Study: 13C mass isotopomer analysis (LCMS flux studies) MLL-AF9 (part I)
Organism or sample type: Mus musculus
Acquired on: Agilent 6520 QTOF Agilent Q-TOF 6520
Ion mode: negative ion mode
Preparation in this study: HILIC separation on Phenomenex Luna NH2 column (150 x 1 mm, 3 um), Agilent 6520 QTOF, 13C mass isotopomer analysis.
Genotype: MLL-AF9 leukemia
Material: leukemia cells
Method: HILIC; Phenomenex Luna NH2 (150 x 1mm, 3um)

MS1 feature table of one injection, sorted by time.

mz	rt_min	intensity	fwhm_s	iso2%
271.152	3.60	1.3e3	35	-
469.293	3.62	3.1e3	20	-
661.543	3.62	3.1e3	112	-
383.289	3.62	2.9e3	7	-
356.208	3.62	2.5e3	16	-
345.093	3.62	2.5e3	36	-
701.516	3.62	2.3e3	21	-
742.515	3.62	2.0e3	27	-
786.531	3.62	1.8e3	27	-
419.317	3.62	1.7e3	6	-
257.059	3.62	1.5e3	12	-
401.051	3.62	1.4e3	80	-
481.259	3.64	3.6e3	16	-
662.489	3.64	2.9e3	12	-
669.610	3.64	2.4e3	63	-
785.528	3.64	2.0e3	34	-
326.034	3.64	1.8e3	61	-
662.589	3.64	1.8e3	19	-
849.625	3.64	1.6e3	8	-
245.043	3.65	3.6e3	31	-
758.531	3.65	2.9e3	40	-
369.242	3.65	2.7e3	40	-
368.246	3.65	1.9e3	18	-
605.403	3.65	1.7e3	20	-
820.586	3.65	1.3e3	16	-
685.600	3.67	5.1e3	40	-
723.513	3.67	3.0e3	28	-
546.391	3.67	1.8e3	21	-
365.251	3.67	1.5e3	17	-
384.296	3.67	1.4e3	11	-
836.593	3.67	1.3e3	6	-
385.212	3.69	3.7e3	9	-
331.203	3.69	3.1e3	22	-
812.535	3.69	2.9e3	34	-
888.560	3.69	2.5e3	22	-
383.293	3.69	2.5e3	13	-
687.607	3.69	2.2e3	40	-
768.529	3.69	1.6e3	30	-
387.215	3.69	1.5e3	7	-
667.607	3.69	1.2e3	16	-
385.217	3.70	3.5e3	7	-
275.053	3.70	3.2e3	63	-
349.236	3.70	2.5e3	24	-
309.175	3.70	2.3e3	18	-
546.397	3.70	1.7e3	11	-
281.243	3.70	1.6e3	9	-
694.474	3.72	3.6e3	21	-
333.205	3.72	1.5e3	23	-
849.650	3.72	1.4e3	4	-
335.228	3.74	3.3e3	22	-
688.488	3.74	2.6e3	24	-
309.170	3.74	2.5e3	14	-
689.488	3.74	1.9e3	13	-
839.554	3.74	1.6e3	13	-
223.169	3.74	1.5e3	26	-
484.357	3.75	2.1e3	7	-
865.535	3.77	3.9e3	27	-
391.288	3.79	2.1e3	33	-
445.130	3.80	2.4e3	54	-
535.355	3.80	2.4e3	21	50
864.535	3.82	6.0e3	30	-
334.082	3.82	4.3e3	35	-
838.553	3.82	2.9e3	24	-
807.546	3.82	2.4e3	27	-
277.050	3.82	1.5e3	35	-
899.528	3.82	1.4e3	31	-
814.521	3.84	6.0e3	30	-
336.080	3.84	1.5e3	33	-
185.153	3.85	3.5e3	22	-
806.541	3.87	4.6e3	27	-
901.543	3.87	3.0e3	62	-
398.289	3.87	2.2e3	18	-
866.533	3.89	3.3e3	31	-
284.090	3.89	2.6e3	37	-
427.320	3.90	3.3e3	22	-
168.065	3.90	2.7e3	22	-
800.543	3.90	1.7e3	6	-
793.525	3.90	1.3e3	7	-
905.523	3.92	2.4e3	25	-
434.264	3.92	1.7e3	20	-
358.131	3.92	1.6e3	22	-
281.234	3.92	1.5e3	17	-
390.826	3.92	1.4e3	23	-
890.547	3.92	1.4e3	46	-
463.325	3.95	4.3e3	17	-
345.103	3.95	2.1e3	9	-
839.552	3.95	1.6e3	11	-
395.094	3.95	1.2e3	32	-
267.161	3.97	3.8e3	18	-
441.330	3.97	2.2e3	23	-
464.301	3.97	1.7e3	11	-
329.150	3.97	1.4e3	22	-
315.171	3.97	1.3e3	14	-
136.016	3.99	1.8e3	15	-
151.041	3.99	1.7e3	12	-
294.177	3.99	1.4e3	24	-
428.322	3.99	1.3e3	22	-
875.529	3.99	1.3e3	28	-
359.221	4.00	1.9e3	19	-
280.199	4.00	1.8e3	24	-
253.143	4.04	1.7e3	18	-
369.238	4.04	1.7e3	6	-
877.541	4.04	1.6e3	46	-
199.165	4.04	1.6e3	14	-
293.175	4.05	5.7e3	25	-
393.367	4.05	2.8e3	20	-
284.092	4.05	2.2e3	7	-
311.220	4.05	2.2e3	24	-
403.330	4.05	1.8e3	27	-
662.543	4.05	1.5e3	7	-
289.058	4.07	2.9e3	48	-
692.651	4.07	1.7e3	67	-
700.533	4.07	1.6e3	24	-
271.226	4.09	4.7e3	26	-
235.179	4.09	4.5e3	72	-
465.310	4.09	3.2e3	22	-
660.554	4.09	3.0e3	48	-
211.079	4.09	2.2e3	27	-
389.299	4.10	3.9e3	94	-
138.019	4.10	1.9e3	18	-
902.547	4.10	1.5e3	63	-
243.061	4.10	1.5e3	38	-
236.174	4.10	1.3e3	12	-
223.027	4.12	1.7e3	67	-
680.611	4.12	1.6e3	60	-
701.565	4.14	1.6e3	14	-
241.179	4.15	1.5e3	8	-
445.129	4.15	1.4e3	8	-
347.088	4.15	1.4e3	20	-
579.076	4.17	2.6e3	107	-
487.398	4.17	2.5e3	38	-
674.512	4.17	1.9e3	28	-
187.133	4.17	1.3e3	33	-
621.291	4.19	5.4e3	74	-
627.498	4.19	3.8e3	29	-
663.478	4.19	1.8e3	34	-
757.527	4.19	1.4e3	50	-
337.235	4.20	2.7e3	29	-
227.162	4.20	1.5e3	15	-
311.166	4.20	1.5e3	12	-
855.503	4.22	1.6e3	47	-
124.991	4.22	1.5e3	17	-
864.565	4.24	1.7e3	17	-
221.081	4.24	1.7e3	27	-
568.490	4.24	1.6e3	16	-
623.284	4.25	2.7e3	35	-
173.116	4.25	2.3e3	40	-
217.026	4.25	2.3e3	5	-
543.104	4.25	2.3e3	18	-
823.554	4.25	2.1e3	29	-
700.525	4.25	1.8e3	36	-
360.119	4.25	1.8e3	69	-
166.030	4.25	1.5e3	37	-
419.086	4.25	1.5e3	58	-
822.561	4.25	1.4e3	7	-
756.521	4.27	2.9e3	42	-
543.101	4.27	2.4e3	46	-
539.141	4.27	1.9e3	33	-
853.274	4.27	1.8e3	51	-
622.288	4.29	2.8e3	40	-
794.307	4.29	1.7e3	64	-
213.150	4.30	1.7e3	25	-
661.198	4.30	1.7e3	49	-
879.555	4.30	1.4e3	44	-
665.483	4.30	1.3e3	16	-
527.143	4.32	2.4e3	56	-
408.156	4.32	2.0e3	59	-
659.198	4.34	4.8e3	53	-
793.306	4.34	2.5e3	63	-
831.500	4.34	2.0e3	15	-
805.487	4.34	1.6e3	25	-
790.517	4.35	6.1e3	96	-
467.153	4.35	5.0e3	21	-
788.541	4.35	2.2e3	32	-
539.322	4.35	1.6e3	51	-
854.276	4.35	1.2e3	53	-
601.232	4.37	4.3e3	63	-
810.514	4.37	1.7e3	31	-
287.098	4.37	1.4e3	52	-
799.544	4.39	3.8e3	67	-
792.521	4.39	3.2e3	82	-
719.214	4.39	2.7e3	54	-
805.985	4.39	1.8e3	68	-
674.506	4.39	1.6e3	26	-
544.448	4.40	5.6e3	59	-
371.071	4.40	1.9e3	33	-
823.547	4.40	1.6e3	8	-
905.564	4.40	1.3e3	28	-
243.194	4.42	2.1e3	18	-
755.524	4.42	1.5e3	46	-
467.149	4.44	4.7e3	21	-
903.558	4.44	2.3e3	40	-
867.542	4.45	3.3e3	64	33
831.504	4.45	1.9e3	18	-
674.513	4.45	1.4e3	10	-
369.067	4.47	2.7e3	28	-
481.174	4.47	1.6e3	33	-
814.550	4.49	2.1e3	26	-
290.101	4.49	1.8e3	13	-
720.216	4.49	1.8e3	56	-
908.537	4.49	1.6e3	31	-
767.518	4.49	1.4e3	23	-
786.516	4.49	1.4e3	13	-
670.616	4.49	1.3e3	11	-
526.144	4.50	5.1e3	53	-
791.520	4.52	3.3e3	93	-
808.549	4.52	1.7e3	39	-
74.007	4.52	1.4e3	31	-
843.528	4.52	1.4e3	16	-
293.175	4.52	1.3e3	52	-
907.534	4.54	2.7e3	29	-
660.200	4.54	2.6e3	58	-
841.537	4.54	2.4e3	57	-
731.523	4.54	2.1e3	25	-
369.227	4.54	1.8e3	30	-
759.527	4.54	1.4e3	28	-
345.096	4.55	4.0e3	12	-
211.089	4.55	2.7e3	7	-
553.193	4.55	1.8e3	58	-
602.234	4.55	1.6e3	62	-
675.504	4.55	1.4e3	33	-
277.154	4.57	3.6e3	31	-
286.099	4.57	2.9e3	62	-
568.493	4.57	1.9e3	47	-
434.174	4.57	1.5e3	33	-
688.546	4.59	1.6e3	9	-
374.201	4.59	1.2e3	41	-
359.116	4.60	4.6e3	68	-
539.140	4.60	1.8e3	22	-
741.521	4.62	1.9e3	36	-
389.303	4.64	3.2e3	34	-
211.093	4.64	3.0e3	6	-
311.143	4.64	2.0e3	6	-
623.305	4.64	1.9e3	7	-
369.234	4.64	1.7e3	31	-
217.022	4.64	1.5e3	24	-
787.525	4.64	1.3e3	17	-
544.101	4.64	1.3e3	26	-
347.087	4.64	1.3e3	23	-
843.536	4.65	1.6e3	48	-
117.073	4.65	1.3e3	25	-
492.341	4.67	3.2e3	40	-
786.510	4.67	2.7e3	53	-
391.286	4.67	1.5e3	57	-
147.044	4.70	3.8e3	24	-
171.137	4.70	2.3e3	192	-
805.486	4.70	1.4e3	35	-
545.450	4.72	2.0e3	61	-
284.265	4.72	1.3e3	28	-
622.302	4.74	1.5e3	6	-
251.077	4.74	1.5e3	6	-
201.112	4.74	1.4e3	18	-
211.091	4.75	2.9e3	21	-
660.549	4.75	2.6e3	6	-
594.508	4.75	1.4e3	26	-
311.150	4.77	1.6e3	11	-
130.081	4.77	1.6e3	5	-
479.364	4.77	1.5e3	11	-
644.516	4.77	1.4e3	13	-
493.338	4.77	1.4e3	47	-
445.129	4.77	1.4e3	5	-
243.174	4.80	1.9e3	10	-
660.558	4.82	2.1e3	26	-
171.100	4.82	1.6e3	42	-
327.034	4.82	1.5e3	13	-
159.102	4.84	1.9e3	42	-
493.343	4.84	1.6e3	11	-
787.521	4.84	1.3e3	35	-
275.054	4.84	1.3e3	21	-
327.030	4.85	2.2e3	28	-
825.554	4.85	1.9e3	61	-
239.069	4.85	1.5e3	14	-
647.318	4.85	1.4e3	34	-
717.435	4.89	2.8e3	29	-
387.193	4.89	2.7e3	22	-
129.091	4.89	2.3e3	35	-
351.216	4.90	5.1e3	26	-
145.086	4.90	3.5e3	31	-
824.549	4.92	3.1e3	54	-
263.138	4.92	2.3e3	39	-
289.055	4.92	2.2e3	11	-
243.169	4.92	1.8e3	20	-
121.030	4.92	1.6e3	47	-
814.544	4.92	1.5e3	8	-
501.415	4.94	2.8e3	43	-
546.128	4.94	2.1e3	26	-
251.078	4.94	2.0e3	33	-
389.193	4.94	1.4e3	21	-
227.197	4.95	1.3e3	18	-
817.534	4.97	5.9e3	45	-
623.315	4.99	2.0e3	31	-
468.153	5.00	1.9e3	75	-
850.578	5.00	1.3e3	6	-
148.043	5.02	5.7e3	33	-
571.467	5.04	3.1e3	50	-
643.289	5.04	1.7e3	34	-
61.989	5.04	1.6e3	25	-
239.071	5.05	1.5e3	9	-
814.552	5.05	1.5e3	23	-
915.477	5.07	1.7e3	31	-
583.323	5.09	3.8e3	42	-
751.530	5.09	2.0e3	52	-
229.154	5.09	1.8e3	48	-
445.131	5.09	1.8e3	26	-
647.489	5.09	1.6e3	9	-
281.247	5.09	1.5e3	29	-
569.273	5.10	2.0e3	41	-
657.277	5.14	1.9e3	33	-
752.523	5.15	2.0e3	30	-
891.476	5.15	1.3e3	12	-
798.532	5.17	4.1e3	45	-
573.469	5.17	1.2e3	34	-
598.307	5.19	5.8e3	37	-
649.298	5.19	2.0e3	37	-
170.076	5.19	1.9e3	31	-
865.578	5.19	1.7e3	38	-
585.337	5.20	6.1e3	36	-
318.060	5.20	2.2e3	39	-
781.493	5.20	2.1e3	46	-
602.325	5.20	1.7e3	29	-
727.533	5.22	1.3e3	15	-
282.083	5.24	5.2e3	37	-
622.479	5.24	3.6e3	44	-
217.028	5.24	3.4e3	60	-
836.532	5.24	2.1e3	41	-
239.075	5.24	1.6e3	15	-
407.169	5.24	1.3e3	14	-
683.576	5.25	2.8e3	24	-
723.508	5.25	1.9e3	71	-
724.503	5.25	1.7e3	35	-
229.085	5.25	1.4e3	32	-
479.175	5.25	1.3e3	21	-
686.476	5.25	1.3e3	56	-
570.465	5.27	6.2e3	49	-
264.057	5.27	5.3e3	31	-
596.290	5.27	3.1e3	39	-
572.464	5.27	2.8e3	50	-
764.552	5.27	2.4e3	5	-
828.556	5.27	2.1e3	54	-
779.527	5.27	1.4e3	51	-
179.055	5.29	4.7e3	60	-
864.579	5.29	3.2e3	42	-
479.368	5.29	3.1e3	54	-
266.053	5.29	2.5e3	27	-
98.007	5.29	2.2e3	33	-
623.487	5.29	1.8e3	44	-
791.536	5.29	1.8e3	11	-
862.551	5.29	1.4e3	16	-
515.276	5.29	1.3e3	54	-
572.291	5.30	5.0e3	44	-
115.074	5.30	4.3e3	61	-
204.984	5.30	1.8e3	28	-
800.546	5.32	4.4e3	64	-
866.559	5.32	2.6e3	60	-
821.543	5.34	1.8e3	20	-
279.078	5.34	1.5e3	20	-
701.520	5.34	1.3e3	11	-
841.544	5.35	5.1e3	52	-
778.529	5.35	2.9e3	52	-
214.065	5.35	2.0e3	24	-
586.341	5.37	2.4e3	37	-
826.558	5.39	4.8e3	66	-
850.597	5.39	1.7e3	47	-
359.112	5.39	1.4e3	10	-
801.556	5.40	2.6e3	73	-
846.639	5.40	1.7e3	16	-
662.586	5.40	1.3e3	14	-
844.546	5.42	5.9e3	101	-
239.077	5.42	1.3e3	20	-
149.986	5.44	1.6e3	32	-
239.073	5.44	1.4e3	20	-
377.085	5.44	1.3e3	97	-
805.986	5.45	3.8e3	5	-
445.130	5.45	1.6e3	7	-
821.549	5.47	1.9e3	18	-
887.579	5.47	1.5e3	34	-
742.529	5.49	5.6e3	16	-
377.089	5.49	1.3e3	8	-
822.562	5.52	1.5e3	43	-
765.559	5.54	2.6e3	8	-
796.511	5.54	1.8e3	50	-
758.553	5.55	1.3e3	26	-
557.308	5.57	2.9e3	50	-
242.176	5.57	1.7e3	27	-
846.555	5.57	1.5e3	6	-
777.550	5.59	2.7e3	74	-
227.138	5.59	1.3e3	53	-
598.478	5.60	6.0e3	43	-
871.549	5.60	5.3e3	56	-
805.547	5.60	1.6e3	45	-
277.117	5.62	1.6e3	12	-
249.030	5.64	3.5e3	26	-
798.517	5.64	2.5e3	25	-
752.538	5.64	1.5e3	18	-
390.170	5.64	1.4e3	28	-
661.550	5.65	2.4e3	27	-
821.541	5.65	2.3e3	15	-
369.235	5.69	2.7e3	51	-
406.172	5.69	2.2e3	11	-
712.492	5.70	2.3e3	84	-
